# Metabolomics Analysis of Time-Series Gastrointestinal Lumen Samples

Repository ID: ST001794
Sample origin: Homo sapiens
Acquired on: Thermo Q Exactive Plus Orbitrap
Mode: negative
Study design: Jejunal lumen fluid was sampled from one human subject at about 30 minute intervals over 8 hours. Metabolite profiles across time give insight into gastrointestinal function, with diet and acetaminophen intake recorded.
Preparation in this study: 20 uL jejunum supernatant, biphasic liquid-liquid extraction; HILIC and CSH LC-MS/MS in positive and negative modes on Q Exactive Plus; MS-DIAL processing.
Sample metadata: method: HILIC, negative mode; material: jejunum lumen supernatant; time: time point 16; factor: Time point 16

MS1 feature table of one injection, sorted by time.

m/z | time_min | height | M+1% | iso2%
449.3557 | 4.94 | 1.7e5 | - | -
448.3730 | 4.94 | 1.9e5 | - | -
112.5776 | 4.94 | 1.2e5 | - | -
116.0238 | 4.95 | 1.3e5 | - | -
449.4744 | 4.96 | 2.1e5 | - | -
339.0917 | 4.96 | 8.8e4 | - | -
200.0550 | 4.98 | 1.3e5 | - | -
232.9301 | 4.98 | 1.2e5 | - | -
421.0440 | 4.98 | 1.3e5 | - | -
543.2267 | 4.98 | 1.2e5 | - | -
485.2854 | 4.98 | 8.7e4 | - | -
457.2772 | 4.98 | 7.4e4 | - | -
516.2918 | 5.00 | 1.7e5 | 32 | -
538.3193 | 5.01 | 3.6e5 | 31 | -
241.0706 | 5.01 | 2.1e5 | - | -
194.9955 | 5.01 | 3.8e5 | 5 | -
261.0871 | 5.01 | 1.1e5 | - | -
519.2752 | 5.01 | 9.7e4 | - | -
112.9839 | 5.02 | 3.0e5 | - | -
423.2851 | 5.02 | 1.4e5 | - | -
323.0972 | 5.02 | 9.3e4 | - | -
301.6261 | 5.03 | 5.1e5 | 35 | -
115.9191 | 5.03 | 2.2e5 | - | -
443.3005 | 5.03 | 1.1e5 | - | -
323.6210 | 5.04 | 3.0e5 | 36 | -
448.1419 | 5.04 | 8.5e4 | - | -
555.2976 | 5.04 | 3.3e5 | 26 | 3
465.3196 | 5.04 | 7.5e4 | - | -
531.2979 | 5.05 | 4.1e5 | 28 | -
101.9321 | 5.05 | 8.5e4 | - | -
65.0129 | 5.06 | 2.5e5 | - | -
478.3153 | 5.06 | 1.1e5 | 30 | -
227.1025 | 5.06 | 7.7e4 | - | -
134.8634 | 5.07 | 4.8e5 | - | -
268.6376 | 5.07 | 3.2e5 | 31 | -
538.2827 | 5.07 | 2.7e5 | 37 | -
590.2448 | 5.07 | 2.1e5 | 31 | 10
365.1129 | 5.07 | 1.9e5 | - | -
281.0867 | 5.07 | 1.3e5 | - | -
169.8324 | 5.07 | 1.1e5 | - | -
